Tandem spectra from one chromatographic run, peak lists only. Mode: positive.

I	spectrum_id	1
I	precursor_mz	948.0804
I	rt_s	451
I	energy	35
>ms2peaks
948.081,100
945.793,5
945.651,7
945.509,5
933.932,5
933.787,6
933.646,4
933.502,5
933.218,4
129.102,8

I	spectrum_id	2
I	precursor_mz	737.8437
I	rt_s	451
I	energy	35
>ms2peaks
737.840,100
735.955,5
735.844,6
735.732,7
735.621,7
726.616,6
726.506,5
726.393,7
726.171,5
129.102,5

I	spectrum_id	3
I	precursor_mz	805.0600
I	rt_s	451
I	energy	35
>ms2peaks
805.062,100
802.938,4
802.812,3
802.686,4
778.300,2
778.176,3
215.103,3
187.108,15
129.102,6
120.081,3

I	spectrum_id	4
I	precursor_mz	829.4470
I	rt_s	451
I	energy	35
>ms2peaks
829.445,100
827.568,9
827.444,10
827.319,5
817.190,6
817.064,12
816.940,11
816.815,7
816.688,5
129.102,8

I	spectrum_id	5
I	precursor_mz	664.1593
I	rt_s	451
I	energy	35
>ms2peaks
664.154,100
662.452,6
662.352,6
662.255,6
662.154,6
662.055,4
654.050,5
653.949,6
653.850,7
178.290,6

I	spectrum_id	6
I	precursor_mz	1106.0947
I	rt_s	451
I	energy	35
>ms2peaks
1106.091,100
1103.422,4
1103.255,5
1103.088,6
1102.925,4
1102.756,3
1098.588,4
1088.914,3
178.288,5
129.102,6

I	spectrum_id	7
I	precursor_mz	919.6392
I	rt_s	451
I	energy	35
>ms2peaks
919.642,100
917.498,5
917.352,5
917.211,4
917.065,4
889.485,4
889.198,4
215.102,4
187.108,20
129.102,10

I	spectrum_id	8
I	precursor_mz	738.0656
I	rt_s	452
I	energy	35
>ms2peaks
738.063,100
735.952,11
735.843,12
735.730,13
735.620,11
726.727,10
726.615,17
726.502,13
726.391,12
129.102,12

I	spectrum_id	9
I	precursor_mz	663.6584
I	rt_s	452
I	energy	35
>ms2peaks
663.654,100
662.156,45
654.153,27
654.051,45
653.952,70
653.852,42
653.753,35
178.289,55
129.102,35
120.080,28

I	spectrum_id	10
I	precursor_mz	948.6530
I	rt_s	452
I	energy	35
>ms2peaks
948.650,100
945.649,14
945.506,12
933.788,22
933.642,19
933.359,11
933.072,13
314.134,12
178.288,26
129.102,28

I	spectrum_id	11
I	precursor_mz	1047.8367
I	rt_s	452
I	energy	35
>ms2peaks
292.103,37
275.096,12
274.092,100
217.082,19
204.087,44
186.076,29
161.092,16
144.066,14
138.055,15
126.055,19

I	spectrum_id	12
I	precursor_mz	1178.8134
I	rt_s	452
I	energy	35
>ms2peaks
1178.816,26
1142.304,20
1122.048,31
1121.922,21
1097.595,23
292.103,37
274.092,100
204.087,40
186.076,30
126.055,22

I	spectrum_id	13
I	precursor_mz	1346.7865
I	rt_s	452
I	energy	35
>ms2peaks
1346.785,100
1305.346,30
1305.202,33
1305.057,34
1282.052,25
1281.907,23
1097.594,27
274.092,63
204.087,28
186.076,24

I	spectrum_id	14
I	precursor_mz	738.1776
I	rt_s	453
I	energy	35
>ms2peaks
738.175,100
735.952,16
735.840,13
735.730,19
732.837,12
726.725,12
726.614,12
726.503,34
726.392,16
129.102,15

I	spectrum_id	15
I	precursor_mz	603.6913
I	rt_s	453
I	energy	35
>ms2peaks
603.692,100
602.147,6
602.054,6
600.780,5
594.688,8
594.595,6
594.415,4
594.323,5
129.102,5
120.080,5

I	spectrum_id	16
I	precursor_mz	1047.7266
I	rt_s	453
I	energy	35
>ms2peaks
997.373,15
292.102,36
274.092,100
217.081,21
204.086,39
186.076,31
178.286,22
161.092,17
138.055,15
126.055,24

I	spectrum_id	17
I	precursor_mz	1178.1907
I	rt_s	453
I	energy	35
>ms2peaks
1122.047,29
1121.922,36
1121.795,33
1121.670,24
1097.596,27
292.103,37
274.092,100
204.086,42
186.076,27
178.290,33

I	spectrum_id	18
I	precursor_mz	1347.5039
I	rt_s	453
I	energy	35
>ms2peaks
1347.508,38
1305.490,58
1305.346,51
1305.200,37
1282.341,38
1282.196,53
1282.051,48
274.092,100
204.086,45
186.076,41

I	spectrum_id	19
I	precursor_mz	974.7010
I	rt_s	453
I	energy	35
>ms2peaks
974.697,100
965.138,11
965.026,14
964.914,15
964.803,11
964.693,15
217.081,16
189.086,11
178.286,11
161.092,14

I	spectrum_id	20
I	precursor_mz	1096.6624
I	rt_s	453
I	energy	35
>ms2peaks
1096.659,100
1094.405,10
1085.530,7
1085.404,11
1085.283,10
1085.151,11
1076.524,11
217.081,11
161.092,11
149.613,7

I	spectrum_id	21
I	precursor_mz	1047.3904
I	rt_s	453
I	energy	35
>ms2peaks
292.103,37
274.092,100
217.082,26
204.086,46
186.076,31
178.294,20
178.284,27
144.065,18
138.054,19
126.055,20

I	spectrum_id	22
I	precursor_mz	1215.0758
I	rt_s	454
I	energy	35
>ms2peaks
1215.078,36
1178.941,17
1178.690,30
1178.565,26
1178.439,23
1178.314,20
1097.595,22
292.103,33
274.092,100
204.087,25

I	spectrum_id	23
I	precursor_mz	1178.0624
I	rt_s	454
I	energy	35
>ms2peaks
1121.918,24
1121.793,33
1097.592,31
292.102,33
274.091,100
204.086,38
186.076,31
178.286,53
144.065,19
126.054,24

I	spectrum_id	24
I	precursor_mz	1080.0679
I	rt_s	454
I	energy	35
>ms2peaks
1080.066,20
292.102,32
275.095,10
274.092,100
217.081,10
204.086,22
186.076,14
167.033,10
126.055,13

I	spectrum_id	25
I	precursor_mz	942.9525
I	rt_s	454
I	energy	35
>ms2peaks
292.103,29
274.092,100
217.081,18
204.086,42
189.087,16
186.076,28
161.092,20
149.614,23
144.065,17
126.055,24

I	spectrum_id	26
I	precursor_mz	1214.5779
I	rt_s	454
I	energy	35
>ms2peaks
1214.570,21
1178.690,37
1178.563,32
1178.438,27
1178.310,24
1158.306,18
1097.593,24
292.103,33
274.092,100
204.086,23

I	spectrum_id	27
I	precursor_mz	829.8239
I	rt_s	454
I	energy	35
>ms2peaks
829.821,100
827.696,6
827.570,6
827.445,4
827.321,4
817.189,8
817.064,11
178.292,7
178.282,4
129.102,5

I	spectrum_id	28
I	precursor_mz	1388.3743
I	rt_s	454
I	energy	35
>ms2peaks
1388.369,100
1347.220,37
1347.074,44
1346.930,52
1346.786,49
1346.642,54
1346.496,34
1097.594,31
292.103,27
274.092,82

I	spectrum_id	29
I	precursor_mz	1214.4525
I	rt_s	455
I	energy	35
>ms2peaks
1178.694,22
1178.567,25
1178.441,33
1178.313,29
1142.054,19
1097.594,19
292.103,34
274.092,100
204.086,29
178.285,22

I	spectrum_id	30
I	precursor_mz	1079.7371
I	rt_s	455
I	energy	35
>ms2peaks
1047.837,18
1047.722,12
292.103,34
274.092,100
217.082,14
204.086,25
186.076,13
178.290,39
167.034,12
126.055,17

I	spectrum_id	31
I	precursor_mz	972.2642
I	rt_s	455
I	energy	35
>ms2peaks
957.974,8
292.103,36
275.095,12
274.092,100
217.081,14
204.086,22
186.076,11
178.287,38
161.092,11
126.055,11

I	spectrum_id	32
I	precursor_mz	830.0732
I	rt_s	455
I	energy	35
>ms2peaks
830.070,100
827.941,7
827.820,6
827.695,12
827.570,8
827.442,8
817.443,8
817.191,8
816.939,8
129.102,12

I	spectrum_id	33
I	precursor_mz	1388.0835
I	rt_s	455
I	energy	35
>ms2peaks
1388.079,87
1346.934,66
1346.786,81
1346.643,71
1346.497,41
1346.353,31
1097.595,42
292.102,30
274.092,100
204.086,34

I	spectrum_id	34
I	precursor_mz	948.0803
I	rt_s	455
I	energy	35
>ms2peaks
948.080,100
945.648,7
945.508,6
933.931,6
933.784,6
933.645,4
933.503,4
933.356,4
314.134,4
129.102,8

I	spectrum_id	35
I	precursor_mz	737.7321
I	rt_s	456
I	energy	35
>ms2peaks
737.730,100
736.062,6
735.838,4
735.729,4
735.617,4
735.505,6
726.727,4
726.502,7
726.391,5
726.279,6

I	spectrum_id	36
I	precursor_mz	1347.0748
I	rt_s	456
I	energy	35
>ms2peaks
1347.075,92
1305.634,41
1305.488,37
1305.346,41
1305.204,43
1097.596,38
292.103,40
274.092,100
204.086,44
186.076,41

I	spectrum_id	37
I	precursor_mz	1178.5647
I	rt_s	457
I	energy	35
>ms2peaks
1178.566,33
1142.180,40
1121.922,30
1121.670,29
1097.595,28
292.103,32
274.092,100
204.086,41
186.076,32
178.289,48

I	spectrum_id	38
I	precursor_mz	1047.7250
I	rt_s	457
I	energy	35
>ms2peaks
366.138,22
292.102,43
274.091,100
217.081,16
204.086,48
186.076,31
178.292,35
178.282,20
138.054,20
126.055,17

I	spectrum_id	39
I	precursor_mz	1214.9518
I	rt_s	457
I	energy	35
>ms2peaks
1214.950,68
1178.941,22
1178.815,28
1178.688,28
1178.564,27
1178.315,21
1097.595,21
292.102,29
274.092,100
204.086,25

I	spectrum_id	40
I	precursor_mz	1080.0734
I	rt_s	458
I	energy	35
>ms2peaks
1080.072,26
1068.985,14
1047.721,17
292.102,33
274.091,100
204.086,42
186.076,23
167.033,17
138.054,24
126.054,15

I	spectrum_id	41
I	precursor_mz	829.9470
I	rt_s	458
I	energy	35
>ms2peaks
829.945,100
827.695,5
827.570,5
827.441,6
827.318,6
817.313,6
817.190,4
817.065,5
816.815,4
129.102,6

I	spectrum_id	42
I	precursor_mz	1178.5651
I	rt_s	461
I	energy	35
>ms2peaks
1178.568,36
1122.175,29
1121.922,41
1121.796,31
1097.595,29
292.103,44
274.092,100
204.086,54
186.076,32
138.055,33

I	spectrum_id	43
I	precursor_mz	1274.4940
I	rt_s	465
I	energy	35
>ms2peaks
1274.494,100
761.405,5
575.305,5
462.221,8
358.173,9
354.178,5
230.114,14
226.119,6
136.076,4
129.102,10

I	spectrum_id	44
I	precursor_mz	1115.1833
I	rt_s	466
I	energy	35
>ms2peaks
1115.181,100
1096.925,26
1096.799,22
874.487,30
761.404,29
575.303,22
462.219,33
230.113,20
148.060,23
129.102,19

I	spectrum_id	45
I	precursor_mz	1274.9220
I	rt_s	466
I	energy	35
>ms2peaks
1274.920,100
874.486,7
761.404,8
575.304,7
462.220,9
358.172,11
230.114,16
226.119,7
141.609,8
129.102,12

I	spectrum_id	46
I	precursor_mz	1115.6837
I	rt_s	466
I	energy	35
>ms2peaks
1115.681,100
1097.049,44
1096.922,38
874.485,62
761.402,45
575.302,37
462.219,58
230.113,36
178.289,61
148.060,43

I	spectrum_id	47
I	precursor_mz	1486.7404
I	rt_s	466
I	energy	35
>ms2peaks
1486.737,100
575.302,4
462.219,6
358.171,7
354.176,5
230.113,11
226.118,6
165.191,5
165.173,4
129.102,7

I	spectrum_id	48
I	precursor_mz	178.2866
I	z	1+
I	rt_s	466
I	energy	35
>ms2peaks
114.948,28
91.054,67
88.021,42
73.028,36
68.942,43
66.040,26
63.942,30
55.934,100
45.033,43
43.018,88

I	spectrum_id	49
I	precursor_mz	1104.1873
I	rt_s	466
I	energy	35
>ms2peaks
1104.183,100
1102.180,19
1102.057,17
1101.935,16
416.213,48
248.123,16
178.293,30
178.283,32
147.076,16
120.080,16

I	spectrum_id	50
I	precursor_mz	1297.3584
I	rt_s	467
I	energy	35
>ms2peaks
1297.351,100
1295.357,7
1295.211,14
1295.066,15
1294.924,10
1292.635,7
761.401,7
358.171,7
230.113,11
129.102,8

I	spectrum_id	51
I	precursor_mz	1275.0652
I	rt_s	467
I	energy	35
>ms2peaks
1275.063,100
1272.199,10
575.302,11
462.218,10
358.172,12
230.113,19
178.293,12
178.283,12
141.624,10
129.102,15

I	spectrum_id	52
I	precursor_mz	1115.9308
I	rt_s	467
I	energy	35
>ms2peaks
1097.172,44
1097.047,48
874.484,61
761.403,59
575.302,54
462.218,60
178.292,100
178.282,48
148.060,65
129.102,50

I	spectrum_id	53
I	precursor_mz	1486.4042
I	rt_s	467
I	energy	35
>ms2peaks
1486.399,100
469.203,8
462.219,10
358.172,12
354.176,7
230.113,18
226.118,8
165.191,7
165.173,7
129.102,12

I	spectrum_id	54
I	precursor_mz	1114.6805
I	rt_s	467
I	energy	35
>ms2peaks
1097.174,32
1097.047,43
874.485,39
761.403,32
575.301,27
462.218,41
230.113,24
178.295,24
178.285,100
129.102,34

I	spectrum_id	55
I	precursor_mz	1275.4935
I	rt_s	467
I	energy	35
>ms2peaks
1275.489,100
1272.638,35
1272.485,33
1270.646,35
1253.920,35
462.218,29
358.171,48
230.113,45
178.287,40
129.102,39

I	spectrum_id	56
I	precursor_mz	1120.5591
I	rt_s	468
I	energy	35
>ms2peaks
1120.551,52
1115.277,15
1111.048,16
1102.416,13
1022.304,14
816.368,15
761.403,14
358.172,14
178.288,100
138.055,13

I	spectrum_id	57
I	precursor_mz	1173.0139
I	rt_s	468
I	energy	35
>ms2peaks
1173.013,100
1152.006,12
874.485,16
761.402,18
575.302,13
462.219,20
376.116,15
245.076,61
217.081,33
129.102,16

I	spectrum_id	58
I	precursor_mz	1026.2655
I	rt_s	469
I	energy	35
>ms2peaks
1026.264,76
874.490,40
761.405,40
462.220,43
376.117,29
245.077,100
217.082,46
178.289,44
148.060,35
129.102,29

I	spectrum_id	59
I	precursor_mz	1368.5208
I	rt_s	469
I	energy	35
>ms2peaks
1368.516,100
1303.787,11
1303.644,12
1303.502,9
1303.356,12
1274.346,7
274.092,8
245.076,15
217.081,8
129.102,10

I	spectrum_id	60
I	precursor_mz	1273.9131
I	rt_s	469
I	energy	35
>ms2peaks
1273.915,100
1271.918,20
1268.056,17
1253.196,18
761.402,19
462.219,21
358.171,21
230.113,24
141.592,18
129.102,22

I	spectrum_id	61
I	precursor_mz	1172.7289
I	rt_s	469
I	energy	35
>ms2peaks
1172.729,100
1151.869,22
874.487,17
761.404,23
575.304,19
462.220,24
376.117,21
245.077,71
217.082,38
129.102,17

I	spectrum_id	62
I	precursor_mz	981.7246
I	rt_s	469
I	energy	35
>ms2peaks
981.724,100
979.948,27
979.837,28
979.724,44
979.613,28
979.500,24
416.214,61
248.124,24
136.075,25
120.080,29

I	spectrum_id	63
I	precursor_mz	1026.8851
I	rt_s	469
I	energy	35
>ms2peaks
1026.886,41
874.485,32
761.402,26
462.219,35
376.116,32
245.076,86
217.081,35
178.287,100
148.060,27
120.080,27

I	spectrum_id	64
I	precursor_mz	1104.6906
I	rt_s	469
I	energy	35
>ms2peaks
1104.690,100
1102.314,22
1102.187,16
1102.064,20
1101.936,19
1101.811,14
416.214,50
248.124,21
147.076,16
120.080,17

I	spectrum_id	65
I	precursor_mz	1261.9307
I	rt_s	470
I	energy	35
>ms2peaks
1261.930,100
1259.785,4
1259.505,5
1259.347,4
416.214,19
398.203,4
270.144,4
248.124,8
140.213,4
129.102,4

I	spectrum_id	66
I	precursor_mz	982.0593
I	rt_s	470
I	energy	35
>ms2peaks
982.056,100
979.943,35
979.833,71
979.719,46
979.498,29
416.213,78
248.124,35
147.076,31
136.075,33
120.080,47

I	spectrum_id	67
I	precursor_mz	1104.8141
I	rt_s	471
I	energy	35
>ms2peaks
1104.815,82
1102.440,34
1102.185,35
1101.933,49
416.213,100
248.123,47
178.287,100
147.076,43
136.075,33
120.080,32

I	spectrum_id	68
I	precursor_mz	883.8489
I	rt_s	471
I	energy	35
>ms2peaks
883.836,60
882.033,34
881.955,40
881.659,41
881.551,35
878.769,38
877.396,48
178.292,100
178.282,34
120.080,43

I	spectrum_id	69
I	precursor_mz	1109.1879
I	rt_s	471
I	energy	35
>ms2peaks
1109.188,100
1107.188,15
1107.063,14
1106.939,13
1106.812,12
416.214,42
248.124,14
147.076,13
136.075,12
120.080,14

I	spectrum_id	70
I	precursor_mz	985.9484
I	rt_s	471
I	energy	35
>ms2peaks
985.945,92
984.282,70
984.166,73
984.055,42
983.944,33
416.214,100
248.124,34
178.289,43
136.075,37
120.080,43

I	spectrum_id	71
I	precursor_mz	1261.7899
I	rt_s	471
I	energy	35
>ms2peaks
1261.782,100
1259.637,6
1259.492,6
1259.209,8
1259.065,6
1258.929,6
416.213,21
248.124,9
178.288,22
147.076,5

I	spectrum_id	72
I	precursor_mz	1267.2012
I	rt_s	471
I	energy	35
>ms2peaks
1267.212,100
440.214,12
416.214,49
398.203,11
270.144,10
248.124,21
140.848,10
136.075,10
129.102,11
120.080,10

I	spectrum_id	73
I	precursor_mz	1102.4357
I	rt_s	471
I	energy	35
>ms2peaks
1102.438,100
1099.937,38
1099.810,23
702.342,18
440.214,16
416.214,69
248.124,28
147.076,25
136.075,21
120.080,27

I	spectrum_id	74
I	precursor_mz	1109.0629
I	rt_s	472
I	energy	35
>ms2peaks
1109.058,100
1107.185,20
1107.059,25
1106.933,26
416.213,72
248.123,25
178.286,27
147.076,19
136.075,22
120.080,27

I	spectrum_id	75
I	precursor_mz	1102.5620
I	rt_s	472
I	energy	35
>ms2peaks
1102.561,79
1100.307,27
1100.059,52
1099.934,34
1099.808,34
416.214,100
248.123,36
147.076,33
136.075,27
120.080,32

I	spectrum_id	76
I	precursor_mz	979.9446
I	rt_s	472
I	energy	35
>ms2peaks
979.944,100
978.167,26
978.053,29
977.944,33
977.832,30
977.720,38
416.214,63
248.124,23
136.075,25
120.080,31

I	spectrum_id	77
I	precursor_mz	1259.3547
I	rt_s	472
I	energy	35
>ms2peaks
1259.351,100
440.213,5
416.213,21
398.203,4
248.124,8
147.076,4
139.958,4
139.942,4
129.102,5
120.080,5

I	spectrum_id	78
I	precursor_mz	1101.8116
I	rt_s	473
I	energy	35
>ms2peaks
1101.809,63
1100.057,24
1099.933,40
1099.556,24
702.340,23
416.214,100
248.123,30
147.076,31
136.075,32
120.080,32

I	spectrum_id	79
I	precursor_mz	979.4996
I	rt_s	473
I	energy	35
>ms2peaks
979.498,71
977.944,59
977.831,45
977.719,63
977.608,36
416.214,100
248.124,39
147.076,38
136.075,34
120.080,51

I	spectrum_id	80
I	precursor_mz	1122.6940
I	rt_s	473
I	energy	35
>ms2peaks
1122.691,100
1120.316,31
1120.189,36
1120.062,19
416.213,56
248.123,25
178.286,33
147.076,23
136.075,19
120.080,24

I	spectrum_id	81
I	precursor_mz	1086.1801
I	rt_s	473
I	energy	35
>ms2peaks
1086.180,100
1084.181,20
1084.050,18
1083.930,14
1083.804,17
1083.677,24
288.155,54
169.097,14
136.075,20
120.080,20

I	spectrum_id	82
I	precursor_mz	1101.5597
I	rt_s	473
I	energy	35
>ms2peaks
1099.931,43
1099.803,44
1099.682,32
417.216,24
416.213,100
248.123,46
178.285,51
147.076,30
136.075,29
120.080,41

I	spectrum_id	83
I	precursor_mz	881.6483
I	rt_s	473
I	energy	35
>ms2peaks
881.647,50
880.146,65
880.047,50
879.946,40
878.448,21
416.213,60
178.287,100
147.076,29
136.075,22
120.080,34

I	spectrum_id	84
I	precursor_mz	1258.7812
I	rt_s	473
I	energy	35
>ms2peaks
440.213,29
417.216,28
416.213,100
398.202,22
248.123,41
147.076,22
139.974,23
136.075,28
129.102,27
120.080,25

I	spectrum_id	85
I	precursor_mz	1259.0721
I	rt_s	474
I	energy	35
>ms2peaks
1259.066,100
1256.647,7
440.214,12
416.214,36
398.202,8
248.124,12
178.286,14
139.942,8
139.926,7
120.080,8

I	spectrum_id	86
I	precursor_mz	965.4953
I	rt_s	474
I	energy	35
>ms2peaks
965.489,73
963.830,33
963.712,44
963.602,62
963.489,53
963.376,30
288.155,100
178.292,51
136.075,42
120.080,50

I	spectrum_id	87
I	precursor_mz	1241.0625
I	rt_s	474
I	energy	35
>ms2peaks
1241.062,100
440.214,6
288.155,15
270.145,4
178.287,6
169.097,6
137.910,4
136.075,5
129.102,5
120.080,5

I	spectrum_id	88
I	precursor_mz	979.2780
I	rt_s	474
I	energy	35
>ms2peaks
977.717,56
977.603,41
977.494,39
702.340,46
416.213,99
248.124,49
178.287,100
147.076,46
136.075,44
120.080,52

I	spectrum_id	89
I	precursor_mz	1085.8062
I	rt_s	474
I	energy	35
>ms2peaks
1085.799,97
1084.302,26
1084.053,52
1083.926,57
1083.798,36
288.155,100
149.620,34
149.610,37
136.075,32
120.080,40

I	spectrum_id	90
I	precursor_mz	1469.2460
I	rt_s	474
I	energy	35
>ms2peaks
1469.245,100
440.214,10
417.216,5
416.214,27
398.203,6
270.144,6
248.124,9
178.288,7
163.229,5
129.102,8

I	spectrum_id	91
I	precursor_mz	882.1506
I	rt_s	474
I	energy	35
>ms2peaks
882.152,57
880.348,100
880.246,96
880.050,49
879.944,61
416.213,71
248.123,47
178.284,63
136.075,49
120.080,58

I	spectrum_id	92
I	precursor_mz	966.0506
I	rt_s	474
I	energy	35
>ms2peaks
966.048,32
964.046,31
963.825,49
963.712,97
963.602,41
963.490,44
288.155,90
178.289,100
136.075,35
120.080,41

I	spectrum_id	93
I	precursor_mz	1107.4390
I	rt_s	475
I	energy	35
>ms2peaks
1107.435,100
1105.185,43
1104.932,23
1104.194,16
1088.551,22
1083.847,19
702.344,16
416.213,40
178.289,68
120.080,17

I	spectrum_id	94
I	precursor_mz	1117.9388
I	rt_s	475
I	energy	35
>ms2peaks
1117.937,100
1116.192,50
1116.058,39
416.213,83
248.123,28
178.293,63
178.283,51
147.076,28
136.075,29
120.080,36

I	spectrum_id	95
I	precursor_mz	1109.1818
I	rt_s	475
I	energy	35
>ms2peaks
1109.180,100
1107.305,28
1106.930,22
1086.497,20
416.214,35
288.155,20
178.292,69
178.282,33
136.075,25
120.080,33

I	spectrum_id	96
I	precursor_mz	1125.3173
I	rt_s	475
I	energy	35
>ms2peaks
1125.316,100
1123.442,11
1123.310,12
1123.056,15
416.213,36
248.124,16
178.285,37
147.076,10
136.075,10
120.080,15

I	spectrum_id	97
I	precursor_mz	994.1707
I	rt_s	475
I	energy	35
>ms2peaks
994.168,100
992.391,20
992.280,19
992.169,21
992.058,18
416.213,51
248.123,19
147.076,19
136.075,24
120.080,26

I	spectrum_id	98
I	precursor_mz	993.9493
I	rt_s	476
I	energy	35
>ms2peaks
993.944,100
992.386,25
992.287,22
992.168,33
416.214,91
248.124,33
178.284,32
147.076,27
136.075,39
120.080,50

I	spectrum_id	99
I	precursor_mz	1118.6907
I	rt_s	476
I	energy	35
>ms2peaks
1118.692,100
1116.572,17
1116.436,31
1116.307,28
1088.384,20
1003.224,18
416.213,53
248.123,19
147.076,16
120.080,29

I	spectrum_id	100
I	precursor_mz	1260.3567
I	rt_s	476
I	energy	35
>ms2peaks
1260.355,69
1244.342,33
416.213,100
248.124,30
178.289,31
149.629,47
149.619,81
149.608,74
149.598,47
129.102,34

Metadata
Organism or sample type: Homo sapiens
MS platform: Thermo Orbitrap Fusion Lumos Tribrid
Material: bone marrow serum
Treatment: CD19 CAR T cell therapy
Time: day 28 after CAR T infusion
Clinical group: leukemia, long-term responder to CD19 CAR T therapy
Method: reversed-phase positive
Sample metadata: outcome: Long-term responders
Project: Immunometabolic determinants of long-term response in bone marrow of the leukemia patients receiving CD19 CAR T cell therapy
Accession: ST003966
